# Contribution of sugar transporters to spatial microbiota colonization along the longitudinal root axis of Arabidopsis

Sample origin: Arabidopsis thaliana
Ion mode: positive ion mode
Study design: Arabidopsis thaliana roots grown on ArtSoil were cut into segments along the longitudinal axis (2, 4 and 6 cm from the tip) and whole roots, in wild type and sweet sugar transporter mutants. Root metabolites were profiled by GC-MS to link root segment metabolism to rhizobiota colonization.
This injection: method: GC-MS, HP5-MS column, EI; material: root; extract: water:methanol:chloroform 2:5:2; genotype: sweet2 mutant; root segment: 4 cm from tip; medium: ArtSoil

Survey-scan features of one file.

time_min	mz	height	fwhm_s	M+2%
14.51	288.1	1.6e3	3	-
14.53	263.1	3.1e3	3	-
14.53	319.1	1.4e3	2	-
14.53	172.0	4.1e3	2	-
14.53	278.1	3.4e3	2	-
14.53	201.0	3.2e3	3	-
14.53	163.0	1.9e3	2	-
14.53	242.0	1.7e3	2	-
14.53	264.0	1.2e3	4	-
14.53	277.1	1.0e4	2	-
14.53	189.0	9.0e3	3	-
14.53	191.1	6.0e3	2	-
14.53	190.0	3.4e3	2	-
14.53	231.0	2.6e3	4	-
14.53	291.1	2.3e3	2	-
14.53	202.0	2.1e3	2	-
14.53	244.0	1.9e3	3	-
14.53	279.1	1.8e3	2	-
14.53	114.0	1.6e3	3	-
14.53	262.0	1.6e3	3	-
14.53	276.1	1.3e3	2	-
14.53	230.0	1.3e3	2	-
14.54	364.2	7.3e3	2	20
14.54	335.1	4.6e3	2	15
14.54	256.1	1.8e3	2	-
14.54	334.1	1.3e3	2	-
14.54	216.1	1.5e3	1	-
14.57	228.0	2.2e3	3	-
14.58	305.1	9.3e3	2	-
14.58	365.1	5.2e3	2	19
14.58	306.1	3.3e3	2	-
14.58	233.1	1.7e3	2	-
14.59	220.1	5.1e3	2	-
14.59	221.0	3.8e3	3	18
14.59	229.0	3.5e3	2	-
14.59	163.0	2.6e3	3	-
14.59	301.1	2.4e3	2	-
14.59	375.1	2.2e3	2	-
14.59	345.1	2.2e3	2	-
14.59	291.0	1.5e3	3	-
14.59	299.0	1.3e3	3	-
14.59	406.2	1.2e3	2	-
14.59	466.1	1.2e3	2	-
14.59	129.0	8.0e3	3	-
14.59	335.1	4.3e3	3	-
14.59	142.0	2.3e3	3	-
14.59	361.1	1.7e3	2	23
14.59	336.1	1.7e3	3	-
14.59	177.0	1.6e3	3	-
14.59	161.0	1.3e3	3	-
14.59	204.1	9.9e3	3	-
14.59	99.0	8.4e3	2	-
14.59	191.1	8.3e3	3	-
14.59	159.0	7.0e3	2	-
14.59	203.0	5.5e3	2	-
14.59	89.0	4.6e3	4	-
14.59	231.1	3.9e3	2	-
14.59	435.2	3.4e3	2	20
14.59	329.1	3.1e3	2	-
14.59	70.0	2.9e3	4	-
14.59	199.0	2.3e3	2	-
14.59	118.0	2.2e3	3	-
14.59	145.0	2.2e3	3	-
14.59	213.1	1.8e3	2	-
14.59	185.0	1.8e3	2	-
14.59	271.0	1.7e3	2	-
14.59	169.0	1.6e3	3	-
14.59	304.1	1.3e3	2	-
14.59	273.0	1.2e3	2	-
14.59	321.0	1.2e3	2	-
14.60	72.1	1.0e4	2	-
14.60	202.1	9.5e3	2	-
14.60	132.0	8.7e3	2	-
14.60	116.0	8.6e3	2	-
14.60	101.0	8.4e3	2	-
14.60	259.1	7.5e3	2	-
14.60	115.0	6.4e3	2	-
14.60	263.1	6.0e3	3	14
14.60	102.0	5.6e3	2	-
14.60	158.0	5.2e3	2	-
14.60	143.0	5.2e3	2	-
14.60	246.1	5.0e3	2	-
14.60	215.1	4.9e3	1	-
14.60	242.0	4.8e3	2	-
14.60	175.0	4.7e3	2	-
14.60	288.1	4.3e3	2	-
14.60	86.0	4.1e3	2	-
14.60	315.1	4.0e3	2	-
14.60	84.0	4.0e3	3	-
14.60	200.1	3.5e3	2	-
14.60	257.0	3.5e3	2	-
14.60	230.0	3.2e3	2	-
14.60	216.0	3.0e3	2	-
14.60	135.0	2.5e3	3	-
14.60	285.0	2.3e3	2	-
14.60	160.0	2.2e3	2	-
14.60	198.0	2.1e3	2	-
14.60	144.0	2.1e3	2	-
14.60	155.0	2.0e3	2	-
14.60	156.0	1.9e3	3	-
14.60	241.0	1.7e3	2	-
14.60	197.0	1.7e3	2	-
14.60	214.0	1.6e3	2	-
14.60	176.0	1.4e3	2	-
14.60	269.0	1.3e3	2	-
14.60	318.1	4.3e3	2	-
14.60	186.1	4.1e3	2	-
14.60	260.1	3.9e3	2	-
14.60	303.1	3.6e3	2	-
14.60	302.1	3.2e3	2	-
14.60	314.1	2.7e3	2	-
14.60	141.0	2.5e3	2	-
14.60	289.1	2.0e3	2	-
14.60	232.0	1.7e3	2	-
14.60	341.0	1.6e3	2	-
14.60	272.0	1.3e3	2	-
14.60	227.0	1.2e3	2	-
14.60	270.0	1.2e3	2	-
14.60	114.0	3.1e3	3	-
14.60	170.0	1.2e3	3	-
14.61	278.1	3.6e3	2	-
14.61	277.1	8.4e3	3	-
14.61	364.2	5.8e3	2	-
14.61	554.2	1.4e3	1	-
14.62	279.0	1.6e3	3	-
14.63	403.2	4.7e3	2	-
14.64	503.3	4.8e3	2	30
14.64	405.1	1.2e3	2	-
14.65	160.0	2.2e3	2	-
14.65	319.1	6.5e3	2	-
14.68	435.1	1.2e3	2	30
14.69	295.1	2.7e3	2	24
14.74	120.0	1.9e3	2	-
14.74	347.1	1.9e3	3	-
14.74	84.0	4.4e3	3	-
14.74	171.0	3.2e3	3	-
14.74	450.2	1.8e3	2	22
14.74	351.1	1.8e3	2	-
14.75	169.0	7.0e3	2	-
14.75	141.0	5.5e3	2	-
14.75	151.0	5.3e3	2	-
14.75	70.0	4.2e3	3	-
14.75	67.0	3.7e3	3	-
14.75	316.1	3.6e3	2	-
14.75	346.1	3.5e3	2	-
14.75	61.0	3.5e3	3	-
14.75	152.0	3.0e3	2	-
14.75	185.0	3.0e3	2	-
14.75	107.0	2.8e3	3	-
14.75	335.1	2.1e3	2	-
14.75	68.0	2.0e3	3	-
14.75	237.1	1.6e3	3	-
14.75	199.0	1.6e3	3	-
14.75	255.0	1.6e3	2	-
14.75	138.0	1.6e3	2	-
14.75	174.0	8.8e3	2	-
14.75	235.1	8.6e3	2	-
14.75	113.0	7.9e3	2	-
14.75	228.1	7.7e3	2	-
14.75	260.1	6.8e3	2	-
14.75	330.1	6.4e3	2	-
14.75	188.1	6.4e3	2	-
14.75	144.0	6.3e3	2	-
14.75	88.0	6.2e3	2	-
14.75	87.0	6.1e3	2	-
14.75	209.1	6.0e3	2	-
14.75	187.0	5.9e3	2	-
14.75	240.1	5.8e3	2	-
14.75	200.0	5.5e3	2	-
14.75	86.0	5.4e3	2	-
14.75	303.1	4.9e3	2	-
14.75	248.1	4.6e3	2	-
14.75	168.0	4.5e3	2	-
14.75	85.0	4.5e3	3	-
14.75	554.3	4.4e3	2	-
14.75	271.1	4.1e3	2	-
14.75	257.1	3.9e3	2	-
14.75	432.2	3.8e3	2	-
14.75	198.0	3.8e3	2	-
14.75	196.0	3.5e3	2	-
14.75	112.0	3.4e3	2	-
14.75	350.1	3.2e3	2	-
14.75	98.0	2.8e3	2	-
14.75	328.1	2.8e3	2	-
14.75	254.0	2.7e3	2	-
14.75	140.1	2.6e3	2	-
14.75	272.0	2.5e3	2	-
14.75	258.0	2.5e3	2	-
14.75	420.2	2.4e3	2	-
14.75	523.3	2.3e3	2	-
14.75	110.0	2.3e3	3	-
14.75	80.0	2.2e3	7	-
14.75	249.0	2.0e3	2	-
14.75	288.1	1.9e3	2	-
14.75	284.0	1.7e3	2	-
14.75	253.0	1.6e3	2	-
14.75	363.2	1.5e3	2	-
14.75	409.2	1.5e3	2	-
14.75	273.1	1.5e3	2	-
14.75	227.0	1.5e3	2	-
